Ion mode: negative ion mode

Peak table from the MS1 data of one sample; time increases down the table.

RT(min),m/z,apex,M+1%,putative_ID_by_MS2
0.48,243.019,1.6e7,-,
0.48,155.046,9.3e6,-,
0.48,274.105,9.1e6,10,
0.48,333.142,8.0e6,-,
0.48,110.975,7.0e6,-,
0.49,149.045,5.4e7,7,
0.49,257.034,4.9e7,9,
0.49,334.126,4.2e7,11,
0.49,174.077,2.5e7,9,C7H12NO4-
0.49,247.094,2.5e7,10,
0.49,375.116,2.3e7,13,
0.49,261.074,2.1e7,10,Asp-Glu; C9H14N2O7 [M-H]-
0.49,242.115,1.1e7,12,
0.49,75.008,1.0e7,-,
0.49,209.067,9.1e6,-,C7H13O7-
0.49,164.986,8.7e6,-,
0.49,203.104,8.0e6,-,
0.49,275.089,8.0e6,-,
0.49,193.035,7.0e6,-,
0.50,110.957,5.2e7,-,
0.50,317.147,3.7e7,14,
0.50,265.095,3.4e7,11,
0.50,386.034,2.1e7,11,
0.50,256.131,2.1e7,11,
0.50,304.035,1.7e7,-,
0.50,549.218,1.3e7,19,
0.50,362.023,1.3e7,-,
0.50,389.132,8.7e6,12,
0.50,173.057,8.2e6,-,
0.50,236.024,7.9e6,-,
0.50,273.121,7.2e6,-,
0.50,243.099,7.1e6,-,
0.51,133.014,1.0e9,4,C4H5O5-
0.51,115.003,5.7e7,5,
0.51,71.013,7.2e6,-,
0.52,87.008,8.7e6,-,C3H3O3-
0.54,119.034,9.4e7,7,C4H7O4-
0.55,267.147,9.1e6,17,
0.56,470.152,7.9e6,20,
0.57,116.071,4.6e7,6,
